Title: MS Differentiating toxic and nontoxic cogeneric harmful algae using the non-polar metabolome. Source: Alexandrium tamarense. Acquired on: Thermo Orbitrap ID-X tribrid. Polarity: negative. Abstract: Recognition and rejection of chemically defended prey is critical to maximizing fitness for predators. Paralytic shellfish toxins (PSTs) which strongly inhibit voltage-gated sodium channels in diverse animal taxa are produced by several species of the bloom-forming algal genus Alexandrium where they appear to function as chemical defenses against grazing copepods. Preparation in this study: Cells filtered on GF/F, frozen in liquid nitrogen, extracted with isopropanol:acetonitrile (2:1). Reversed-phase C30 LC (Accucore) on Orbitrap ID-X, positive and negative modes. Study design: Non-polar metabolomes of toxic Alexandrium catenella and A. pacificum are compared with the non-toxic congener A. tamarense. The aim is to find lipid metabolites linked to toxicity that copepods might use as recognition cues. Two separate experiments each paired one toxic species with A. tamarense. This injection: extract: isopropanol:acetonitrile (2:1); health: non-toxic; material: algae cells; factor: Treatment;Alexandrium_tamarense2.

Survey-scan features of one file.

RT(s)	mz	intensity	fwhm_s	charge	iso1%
321	1696.086	1.6e5	3	1	167
321	952.516	1.2e5	7	-	-
321	1479.041	2.9e5	3	1	136
321	159.975	2.1e5	16	-	-
321	831.559	1.7e5	3	-	-
321	722.503	1.5e5	3	1	39
321	771.593	1.4e5	4	-	-
322	694.563	7.7e5	4	1	40
322	691.661	2.9e5	9	1	51
322	676.513	2.2e5	4	1	27
322	598.497	1.9e5	4	-	-
322	819.615	1.7e5	4	1	59
322	879.636	1.6e5	5	-	-
322	844.607	1.5e5	4	1	54
322	635.598	1.5e5	9	1	49
322	993.646	1.4e5	6	1	55
322	1059.715	1.2e5	4	-	-
322	614.517	1.2e5	3	-	-
323	775.558	5.5e5	5	1	45
323	787.552	4.4e5	3	1	46
323	985.543	3.4e5	3	-	-
323	667.515	2.7e5	3	1	41
323	1095.679	2.1e5	4	1	73
323	817.599	1.3e5	5	1	66
323	638.497	1.3e5	3	-	-
323	684.487	1.2e5	5	-	-
323	777.698	1.2e5	6	-	-
323	706.563	1.1e5	3	-	-
323	1354.005	4.1e5	4	1	98
323	560.481	2.2e5	4	-	-
323	1380.005	2.1e5	6	1	99
323	796.503	2.1e5	4	-	-
323	845.630	1.8e5	6	1	78
323	649.614	1.8e5	4	1	48
323	779.652	1.4e5	5	-	-
324	255.233	3.4e5	3	1	24
324	787.610	1.3e5	9	1	47
324	799.482	5.2e5	6	1	52
324	1121.934	4.6e5	4	1	70
324	779.725	4.3e5	7	1	51
324	947.678	2.7e5	7	1	82
324	691.515	2.4e5	7	1	40
324	527.433	2.0e5	4	-	-
324	694.524	1.9e5	4	1	42
324	705.640	1.3e5	10	-	-
324	580.530	1.2e5	3	-	-
324	1060.719	1.2e5	7	-	-
324	1019.662	1.2e5	10	-	-
324	619.603	1.1e5	8	-	-
325	985.544	5.1e5	4	-	-
325	991.505	3.5e5	6	1	83
325	507.443	2.3e5	5	1	47
325	703.497	1.8e5	7	-	-
325	616.507	1.4e5	5	-	-
325	693.531	1.3e5	4	-	-
325	797.630	1.3e5	6	-	-
325	869.561	4.8e5	7	1	62
325	1037.511	4.6e5	6	1	67
325	929.493	1.6e5	4	1	44
325	1895.053	1.6e5	3	1	91
325	959.496	1.6e5	4	1	67
325	1405.951	1.5e5	4	1	92
325	989.673	1.2e5	10	-	-
326	897.662	2.4e5	7	1	63
326	1275.889	1.8e5	4	1	96
326	1147.950	1.7e5	4	1	70
326	689.645	1.4e5	15	-	-
326	453.395	1.2e5	6	-	-
326	1636.046	7.8e5	4	1	130
326	1352.028	6.4e5	4	1	97
326	1007.865	3.4e5	4	1	79
326	915.552	1.5e5	4	1	65
326	743.583	1.4e5	4	1	66
326	691.500	1.3e5	3	-	-
327	367.358	4.1e5	6	1	24
327	952.548	3.7e5	11	1	80
327	791.545	3.6e5	5	1	44
327	735.589	1.8e5	4	1	48
327	170.833	1.7e5	4	-	-
327	986.540	1.7e5	9	-	-
327	844.571	1.5e5	4	-	-
327	1380.021	1.5e5	6	1	86
327	733.672	1.4e5	12	1	64
327	900.621	1.1e5	4	-	-
328	1289.905	7.3e5	4	1	104
328	1378.044	5.9e5	5	1	78
328	691.599	5.4e5	6	1	55
328	467.284	4.5e5	6	1	28
328	1033.881	4.4e5	6	1	82
328	955.536	2.2e5	3	-	-
328	858.595	2.2e5	5	1	63
328	1305.900	1.9e5	4	1	100
328	1163.381	1.9e5	4	-	-
328	594.510	1.2e5	3	-	-
328	913.534	3.3e5	5	1	67
328	704.492	1.8e5	5	-	-
328	577.520	1.6e5	8	-	-
328	1634.066	1.5e5	4	1	141
329	887.625	1.6e5	4	1	69
329	761.605	1.5e5	4	-	-
329	523.511	1.3e5	21	-	-
329	717.615	3.2e5	5	1	50
329	1313.794	2.7e5	4	1	90
329	1273.873	2.1e5	4	1	116
329	1035.888	1.5e5	4	-	-
329	768.587	1.1e5	2	-	-
330	825.498	4.0e5	8	1	57
330	1406.037	2.0e5	3	1	82
330	537.526	1.6e5	6	-	-
330	707.656	1.3e5	8	-	-
330	1618.036	1.2e5	3	1	104
330	1504.091	1.9e5	3	1	85
330	1009.699	1.3e5	5	1	71
330	521.495	1.2e5	11	-	-
331	827.539	4.8e5	4	1	70
331	823.515	2.2e5	5	1	48
331	880.578	2.0e5	4	-	-
331	248.961	2.2e5	5	-	-
331	951.545	2.1e5	5	-	-
331	997.693	2.0e5	6	-	-
331	595.542	1.7e5	7	-	-
331	821.630	1.6e5	14	-	-
331	858.548	1.4e5	5	1	45
333	299.099	4.6e5	8	-	-
334	694.563	5.3e5	6	1	44
334	1634.160	1.2e5	3	1	101
335	691.500	7.2e5	4	1	31
335	697.468	4.2e5	3	1	41
335	759.578	1.3e5	5	1	68
335	799.582	1.2e5	5	-	-
335	1009.555	1.2e5	4	1	90
335	856.608	1.2e5	4	-	-
336	789.565	5.4e5	4	1	46
336	719.594	3.2e5	6	1	62
336	1179.942	2.3e5	3	1	66
336	957.683	2.2e5	4	1	83
336	645.495	2.0e5	4	1	47
336	745.599	1.8e5	4	1	59
336	1152.945	1.6e5	3	-	-
336	823.609	1.2e5	8	-	-
336	1153.942	6.3e5	3	1	75
336	787.594	4.3e5	4	1	60
336	745.610	3.7e5	4	1	49
336	1097.694	3.6e5	4	1	85
336	585.473	3.2e5	4	1	43
336	757.562	2.0e5	5	1	59
336	956.530	1.4e5	4	1	55
336	971.566	1.3e5	8	-	-
337	815.641	1.4e5	9	-	-
337	677.572	1.3e5	5	1	49
338	610.541	2.0e5	5	1	54
338	942.661	3.2e5	7	1	52
338	997.693	2.3e5	6	1	72
338	1088.664	1.7e5	8	-	-
338	1205.958	1.7e5	3	1	51
338	855.636	1.3e5	5	1	55
339	1860.380	4.7e5	4	1	107
339	1179.958	2.6e5	4	1	76
339	535.474	2.4e5	5	1	41
339	1015.976	1.4e5	5	1	74
339	591.535	1.2e5	9	-	-
339	881.652	5.2e5	6	1	60
340	611.489	6.4e5	4	1	42
340	1121.695	6.3e5	4	1	85
340	805.620	3.6e5	6	1	59
340	691.661	2.1e5	9	-	-
340	1231.973	2.0e5	4	1	78
340	733.610	2.0e5	6	1	47
340	991.688	1.6e5	9	1	73
340	721.672	1.5e5	8	-	-
340	871.646	1.2e5	4	1	72
340	761.703	1.1e5	19	-	-
340	847.646	2.9e5	4	1	70
340	907.667	2.3e5	4	1	49
340	970.563	2.0e5	7	-	-
340	1353.831	1.7e5	4	1	84
340	809.594	1.6e5	3	1	60
340	841.656	1.3e5	8	1	59
340	891.658	1.3e5	6	-	-
341	737.536	2.4e5	4	1	55
341	735.687	2.0e5	5	1	46
341	745.578	5.8e5	3	1	55
341	705.677	3.5e5	4	1	54
341	1205.974	3.3e5	5	1	74
341	759.626	2.9e5	4	-	-
341	750.550	1.8e5	8	-	-
341	691.552	1.8e5	4	1	45
341	987.490	1.5e5	4	1	52
341	981.524	1.4e5	8	-	-
342	751.584	7.9e5	3	1	42
342	703.661	3.7e5	4	1	55
342	293.176	3.6e5	23	1	26
342	595.542	3.5e5	3	1	43
342	593.487	3.3e5	3	1	37
342	708.578	2.3e5	5	1	49
342	691.599	2.2e5	4	1	66
342	1032.018	1.9e5	3	1	61
342	747.687	1.7e5	4	1	62
342	869.628	1.6e5	3	-	-
342	1435.034	1.3e5	4	1	80
